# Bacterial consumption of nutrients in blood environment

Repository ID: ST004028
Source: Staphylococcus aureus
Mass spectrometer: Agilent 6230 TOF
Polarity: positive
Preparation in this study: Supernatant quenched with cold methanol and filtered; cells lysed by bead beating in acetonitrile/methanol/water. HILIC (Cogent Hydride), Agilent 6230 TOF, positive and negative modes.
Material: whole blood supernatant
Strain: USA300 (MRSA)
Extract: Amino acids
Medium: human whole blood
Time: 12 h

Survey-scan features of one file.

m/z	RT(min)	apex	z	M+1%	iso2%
290.072	10.94	7.2e3	-	-	-
182.125	10.98	7.9e3	-	-	-
582.330	11.01	1.1e4	1	37	-
462.867	11.01	6.4e3	-	-	-
146.984	11.06	1.5e4	-	-	-
258.115	11.09	2.8e4	-	-	-
280.099	11.09	1.8e4	-	-	-
296.072	11.09	7.6e3	-	-	-
208.213	11.11	2.7e4	-	-	-
283.094	11.11	1.2e4	-	-	-
310.918	11.11	1.2e4	-	-	-
565.174	11.11	1.2e4	-	-	-
253.217	11.11	9.1e3	-	-	-
322.203	11.12	1.3e4	-	-	-
378.906	11.14	9.2e3	-	-	-
582.330	11.21	1.3e4	1	35	-
446.893	11.21	7.3e3	-	-	-
116.117	11.22	2.5e4	-	-	-
298.059	11.22	1.0e4	-	-	-
184.076	11.22	8.9e3	-	-	-
293.180	11.22	7.0e3	-	-	-
111.050	11.24	1.9e4	-	-	-
541.161	11.24	9.4e3	-	-	-
271.092	11.24	7.4e3	-	-	-
244.206	11.27	1.2e4	-	-	-
158.967	11.29	2.4e4	-	-	-
261.139	11.29	1.1e4	-	-	-
258.116	11.32	2.8e4	-	-	-
252.173	11.32	1.9e4	-	-	-
95.066	11.32	1.7e4	-	-	-
268.148	11.32	1.7e4	-	-	-
170.129	11.32	1.1e4	-	-	-
153.105	11.32	8.5e3	-	-	-
319.165	11.32	6.7e3	-	-	-
490.226	11.32	6.7e3	-	-	-
271.185	11.34	2.8e4	-	-	-
157.049	11.34	1.1e4	-	-	-
305.168	11.34	7.3e3	-	-	-
265.178	11.36	1.8e4	-	-	-
226.957	11.36	1.5e4	-	-	-
168.113	11.36	6.5e3	-	-	-
157.080	11.37	8.3e3	-	-	-
447.149	11.37	7.4e3	-	-	-
189.056	11.39	3.3e4	-	-	-
520.346	11.39	7.6e3	-	-	-
250.186	11.41	7.3e3	-	-	-
297.148	11.41	6.5e3	-	-	-
182.139	11.42	2.3e4	-	-	-
322.191	11.42	1.2e4	-	-	-
135.111	11.42	1.1e4	-	-	-
137.109	11.42	8.1e3	-	-	-
265.174	11.44	1.7e4	-	-	-
293.169	11.44	1.1e4	-	-	-
365.174	11.44	8.1e3	-	-	-
273.173	11.44	7.9e3	-	-	-
205.125	11.44	7.8e3	-	-	-
80.949	11.44	7.4e3	-	-	-
272.191	11.44	7.0e3	-	-	-
279.153	11.44	6.7e3	-	-	-
148.132	11.46	1.6e4	-	-	-
277.159	11.46	8.9e3	-	-	-
327.137	11.46	8.9e3	-	-	-
422.308	11.46	8.1e3	-	-	-
255.107	11.46	6.9e3	-	-	-
109.078	11.47	1.8e4	-	-	-
199.996	11.47	1.3e4	-	-	-
184.075	11.47	1.0e4	-	-	-
276.163	11.47	9.6e3	-	-	-
267.123	11.47	8.3e3	-	-	-
287.102	11.47	7.3e3	-	-	-
371.258	11.47	6.8e3	-	-	-
269.109	11.49	2.5e4	-	-	-
86.061	11.49	8.7e3	-	-	-
297.145	11.49	6.5e3	-	-	-
138.584	11.51	9.6e3	-	-	-
191.053	11.51	8.2e3	-	-	-
195.124	11.51	8.1e3	-	-	-
283.111	11.51	8.0e3	-	-	-
394.252	11.52	7.3e3	-	-	-
381.200	11.52	6.5e3	-	-	-
252.172	11.54	2.5e4	-	-	-
268.149	11.54	1.7e4	-	-	-
310.209	11.54	1.3e4	-	-	-
490.228	11.54	6.7e3	-	-	-
217.010	11.54	6.3e3	-	-	-
337.179	11.56	1.7e4	-	-	-
86.096	11.57	9.1e3	-	-	-
131.575	11.59	1.1e4	-	-	-
177.148	11.59	8.8e3	-	-	-
196.101	11.59	7.0e3	-	-	-
166.598	11.61	1.1e4	-	-	-
294.945	11.61	8.9e3	-	-	-
305.162	11.61	7.7e3	-	-	-
158.155	11.62	1.4e4	-	-	-
355.283	11.62	1.3e4	-	-	-
143.068	11.62	9.1e3	-	-	-
281.135	11.62	7.7e3	-	-	-
241.091	11.62	7.6e3	-	-	-
198.159	11.62	6.4e3	-	-	-
87.056	11.64	2.8e4	-	-	-
295.212	11.64	1.3e4	-	-	-
170.130	11.64	1.2e4	-	-	-
311.148	11.64	1.2e4	-	-	-
293.167	11.64	1.2e4	-	-	-
199.156	11.64	7.9e3	-	-	-
160.088	11.64	7.6e3	-	-	-
128.072	11.64	6.6e3	-	-	-
69.046	11.66	2.9e4	-	-	-
127.076	11.66	1.2e4	-	-	-
327.133	11.66	9.7e3	-	-	-
136.120	11.66	9.7e3	-	-	-
143.004	11.66	8.5e3	-	-	-
429.319	11.66	7.6e3	-	-	-
722.300	11.67	2.9e4	1	37	17
706.326	11.67	2.7e4	1	37	-
251.118	11.67	1.2e4	-	-	-
319.169	11.67	1.2e4	-	-	-
267.109	11.67	9.9e3	-	-	-
365.179	11.67	7.9e3	-	-	-
484.327	11.69	1.7e4	-	-	-
492.323	11.69	1.0e4	2	40	-
484.838	11.69	8.0e3	-	-	-
260.166	11.69	6.8e3	-	-	-
319.234	11.69	6.6e3	-	-	-
181.107	11.71	3.4e4	-	-	-
259.142	11.71	1.8e4	-	-	-
261.136	11.71	1.1e4	-	-	-
505.192	11.71	8.1e3	-	-	-
193.039	11.71	7.4e3	-	-	-
258.039	11.71	6.8e3	-	-	-
178.062	11.72	3.4e4	-	-	-
110.063	11.72	2.3e4	-	-	-
200.042	11.72	1.3e4	-	-	-
177.066	11.72	1.2e4	-	-	-
194.036	11.72	9.2e3	-	-	-
216.016	11.72	8.5e3	-	-	-
283.106	11.72	8.2e3	-	-	-
369.228	11.72	7.6e3	-	-	-
155.128	11.74	1.7e4	-	-	-
355.277	11.74	1.3e4	-	-	-
215.129	11.74	1.3e4	-	-	-
277.168	11.74	1.1e4	-	-	-
291.166	11.74	9.4e3	-	-	-
57.072	11.74	6.4e3	-	-	-
188.205	11.76	2.2e4	-	-	-
177.145	11.76	9.7e3	-	-	-
327.139	11.76	9.0e3	-	-	-
138.583	11.76	8.5e3	-	-	-
223.148	11.76	8.5e3	-	-	-
279.157	11.76	8.2e3	-	-	-
287.104	11.76	8.2e3	-	-	-
385.295	11.76	7.8e3	-	-	-
424.289	11.76	7.2e3	-	-	-
280.177	11.76	7.1e3	-	-	-
165.106	11.77	1.6e4	-	-	-
131.058	11.77	1.4e4	-	-	-
422.305	11.77	1.1e4	-	-	-
193.102	11.77	9.0e3	-	-	-
447.153	11.77	8.8e3	-	-	-
391.086	11.77	8.2e3	-	-	-
251.122	11.77	8.1e3	-	-	-
221.126	11.77	6.6e3	-	-	-
405.115	11.79	1.7e4	-	-	-
136.114	11.79	1.0e4	-	-	-
287.096	11.79	8.2e3	-	-	-
148.575	11.79	6.3e3	-	-	-
196.107	11.81	8.0e3	-	-	-
400.135	11.81	7.4e3	-	-	-
381.194	11.81	6.4e3	-	-	-
637.310	11.81	6.4e3	-	-	-
473.345	11.82	2.9e4	2	45	-
231.148	11.82	2.2e4	-	-	-
265.177	11.82	1.4e4	-	-	-
327.059	11.82	8.6e3	-	-	-
273.171	11.82	7.8e3	-	-	-
207.059	11.84	3.6e4	-	-	-
513.250	11.84	2.5e4	1	32	-
115.087	11.84	2.3e4	-	-	-
171.057	11.84	2.1e4	-	-	-
323.174	11.84	1.4e4	-	-	-
520.253	11.84	1.4e4	-	-	-
681.327	11.84	1.3e4	-	-	-
71.061	11.84	8.1e3	-	-	-
605.273	11.84	6.9e3	-	-	-
865.395	11.84	6.6e3	-	-	-
682.322	11.84	6.5e3	-	-	-
953.396	11.84	6.3e3	-	-	-
331.156	11.86	2.1e4	-	-	-
696.339	11.86	1.6e4	-	-	-
310.198	11.86	1.5e4	-	-	-
604.291	11.86	1.4e4	-	-	-
322.189	11.86	1.4e4	-	-	-
427.160	11.86	1.3e4	-	-	-
509.258	11.86	1.3e4	-	-	-
249.126	11.86	1.2e4	-	-	-
301.187	11.86	1.1e4	-	-	-
688.332	11.86	1.1e4	-	-	-
612.290	11.86	1.0e4	-	-	-
849.406	11.86	1.0e4	-	-	-
772.372	11.86	9.2e3	-	-	-
338.195	11.86	8.5e3	-	-	-
498.264	11.86	8.0e3	-	-	-
521.236	11.86	7.9e3	-	-	-
1017.485	11.86	7.8e3	-	-	-
507.224	11.86	7.7e3	-	-	-
780.365	11.86	7.6e3	-	-	-
241.090	11.86	7.0e3	-	-	-
824.322	11.86	6.8e3	-	-	-
235.142	11.86	6.6e3	-	-	-
697.322	11.86	6.5e3	-	-	-
543.231	11.87	2.0e4	-	-	-
435.209	11.87	1.1e4	-	-	-
1047.479	11.87	7.3e3	-	-	-
135.105	11.89	2.1e4	-	-	-
165.102	11.89	1.4e4	-	-	-
353.141	11.89	1.4e4	-	-	-
310.189	11.89	1.3e4	-	-	-
585.250	11.89	8.7e3	-	-	-
495.144	11.89	8.3e3	-	-	-
193.099	11.91	8.6e3	-	-	-
818.360	11.91	8.4e3	-	-	-
381.203	11.91	7.7e3	-	-	-
520.343	11.91	7.7e3	-	-	-
377.187	11.91	7.2e3	-	-	-
168.108	11.91	6.7e3	-	-	-
182.132	11.92	1.2e4	-	-	-
406.334	11.92	1.1e4	-	-	-
378.200	11.92	9.4e3	-	-	-
629.299	11.92	7.9e3	-	-	-
371.236	11.92	6.7e3	-	-	-
365.184	11.94	9.8e3	-	-	-
490.227	11.94	8.1e3	-	-	-
578.381	11.94	6.7e3	-	-	-
1031.509	11.96	1.5e4	1	50	-
787.368	11.96	9.2e3	2	66	-
879.398	11.96	9.1e3	-	-	-
763.327	11.96	9.0e3	-	-	-
377.178	11.96	8.9e3	-	-	-
881.371	11.96	8.7e3	-	-	-
965.472	11.96	6.8e3	-	-	-
536.263	11.96	6.4e3	-	-	-
648.273	11.96	6.4e3	-	-	-
611.299	11.97	2.9e4	2	55	-
863.425	11.97	2.6e4	1	44	-
505.274	11.97	2.4e4	2	33	-
499.239	11.97	2.0e4	1	39	30
527.757	11.97	2.0e4	-	-	-
513.260	11.97	2.0e4	1	35	-
524.253	11.97	1.9e4	2	59	-
535.246	11.97	1.9e4	2	55	-
619.285	11.97	1.8e4	2	61	-
477.276	11.97	1.6e4	-	-	-
695.841	11.97	1.4e4	-	-	-
556.279	11.97	1.3e4	-	-	-
779.380	11.97	1.3e4	2	70	-
517.256	11.97	1.2e4	-	-	-
703.328	11.97	1.2e4	2	76	-
711.317	11.97	1.2e4	-	-	-
55.053	11.97	1.0e4	-	-	-
417.125	11.97	9.5e3	-	-	-
595.248	11.97	9.4e3	-	-	-
521.243	11.97	9.1e3	-	-	-
708.310	11.97	8.3e3	-	-	-
667.339	11.97	8.1e3	-	-	-
663.235	11.97	7.9e3	-	-	-
640.286	11.97	7.9e3	-	-	-
541.255	11.97	7.8e3	-	-	-
732.313	11.97	7.5e3	-	-	-
753.302	11.97	7.4e3	-	-	-
529.269	11.97	7.3e3	-	-	-
724.321	11.97	7.2e3	-	-	-
831.320	11.97	6.9e3	-	-	-
784.362	11.97	6.8e3	-	-	-
545.247	11.97	6.7e3	-	-	-
999.414	11.97	6.6e3	-	-	-
645.323	11.97	6.4e3	-	-	-
808.362	11.97	6.4e3	-	-	-
564.230	11.97	6.3e3	-	-	-
61.030	11.99	3.6e4	-	-	-
208.052	11.99	2.5e4	-	-	-
555.293	11.99	1.9e4	-	-	-
210.120	11.99	1.7e4	-	-	-
217.155	11.99	1.6e4	-	-	-
56.050	11.99	1.2e4	-	-	-
700.317	11.99	1.2e4	2	50	-
495.247	11.99	9.6e3	-	-	-
532.240	11.99	9.5e3	-	-	-
689.319	11.99	9.5e3	-	-	-
705.290	11.99	9.2e3	-	-	-
550.237	11.99	9.0e3	-	-	-
608.292	11.99	8.5e3	-	-	-
541.248	11.99	8.4e3	-	-	-
502.265	11.99	7.7e3	-	-	-
205.154	11.99	7.6e3	-	-	-
952.391	11.99	7.6e3	-	-	-
257.136	11.99	7.2e3	-	-	-
483.269	11.99	7.1e3	-	-	-
692.330	11.99	7.0e3	-	-	-
677.327	11.99	7.0e3	-	-	-
718.330	11.99	6.9e3	-	-	-
61.054	12.01	2.6e4	-	-	-
713.401	12.01	9.8e3	-	-	-
461.291	12.01	9.8e3	-	-	-
174.129	12.01	9.7e3	-	-	-
260.175	12.01	7.9e3	-	-	-
221.122	12.01	7.8e3	-	-	-
616.778	12.01	6.7e3	-	-	-
605.410	12.01	6.7e3	-	-	-
188.140	12.02	2.4e4	-	-	-
712.407	12.02	2.2e4	-	-	-
615.326	12.02	1.3e4	-	-	-
166.131	12.02	1.0e4	-	-	-
144.117	12.02	8.1e3	-	-	-
250.182	12.04	1.6e4	-	-	-
406.334	12.04	1.5e4	-	-	-
295.210	12.04	1.3e4	-	-	-
279.149	12.04	9.0e3	-	-	-
365.179	12.04	8.8e3	-	-	-
408.314	12.04	8.2e3	-	-	-
462.218	12.04	7.3e3	-	-	-
279.216	12.04	6.8e3	-	-	-
349.181	12.04	6.6e3	-	-	-
151.128	12.04	6.5e3	-	-	-
421.234	12.04	6.3e3	-	-	-
295.154	12.06	1.7e4	-	-	-
266.162	12.06	1.4e4	-	-	-
422.304	12.06	1.4e4	-	-	-
447.151	12.06	1.2e4	-	-	-
497.257	12.06	7.8e3	-	-	-
360.328	12.06	7.6e3	-	-	-
429.320	12.06	7.4e3	-	-	-
505.193	12.06	7.2e3	-	-	-
118.530	12.09	3.2e4	-	-	-
278.214	12.09	2.3e4	-	-	-
189.060	12.09	2.0e4	-	-	-
355.285	12.09	1.4e4	-	-	-
293.160	12.09	1.1e4	-	-	-
183.096	12.09	7.8e3	-	-	-
97.518	12.09	7.3e3	-	-	-
255.109	12.09	7.3e3	-	-	-
385.295	12.09	7.0e3	-	-	-
297.156	12.09	6.7e3	-	-	-
174.082	12.09	6.5e3	-	-	-
182.989	12.11	2.7e4	-	-	-
109.524	12.11	2.5e4	-	-	-
200.005	12.11	2.0e4	-	-	-
89.010	12.11	1.3e4	-	-	-
221.115	12.11	1.0e4	-	-	-
68.996	12.11	1.0e4	-	-	-
82.998	12.12	3.0e4	-	-	-
108.080	12.12	2.5e4	-	-	-
224.016	12.12	2.0e4	-	-	-
141.961	12.12	1.4e4	-	-	-
253.112	12.12	1.1e4	-	-	-
74.059	12.12	1.1e4	-	-	-
473.108	12.12	7.8e3	-	-	-
74.528	12.14	1.5e4	-	-	-
118.032	12.14	1.4e4	-	-	-
251.185	12.14	8.3e3	-	-	-
487.363	12.14	7.5e3	-	-	-
241.038	12.16	2.7e4	-	-	-
95.046	12.16	2.5e4	-	-	-
677.340	12.16	6.6e3	-	-	-
61.526	12.17	2.4e4	-	-	-
67.523	12.17	9.0e3	-	-	-
240.033	12.17	8.3e3	-	-	-
199.014	12.17	7.1e3	-	-	-
112.019	12.19	2.7e4	-	-	-
132.573	12.19	2.2e4	-	-	-
76.029	12.19	2.1e4	-	-	-
112.555	12.19	2.0e4	-	-	-
132.535	12.19	1.5e4	-	-	-
228.014	12.19	1.4e4	-	-	-
104.055	12.19	1.1e4	-	-	-
336.321	12.19	6.8e3	-	-	-
226.016	12.21	3.2e4	-	-	-
184.989	12.21	2.5e4	-	-	-
276.154	12.21	7.8e3	-	-	-
273.163	12.21	7.1e3	-	-	-
303.030	12.22	1.4e4	-	-	-
186.988	12.22	1.2e4	-	-	-
62.023	12.22	1.0e4	-	-	-
143.961	12.22	7.7e3	-	-	-
134.058	12.24	2.8e4	-	-	-
222.075	12.24	1.4e4	-	-	-
200.565	12.24	8.2e3	-	-	-
219.114	12.24	8.1e3	-	-	-
444.985	12.24	7.5e3	-	-	-
126.568	12.24	7.2e3	-	-	-
164.037	12.26	3.3e4	2	32	-
129.025	12.26	2.0e4	-	-	-
353.127	12.26	1.6e4	-	-	-
409.193	12.26	1.2e4	-	-	-
375.085	12.26	9.2e3	-	-	-
205.563	12.26	7.4e3	-	-	-
482.278	12.26	7.4e3	-	-	-
129.095	12.27	3.5e4	-	-	-
213.568	12.27	2.1e4	-	-	-
215.094	12.27	1.9e4	-	-	-
188.056	12.27	1.8e4	-	-	-
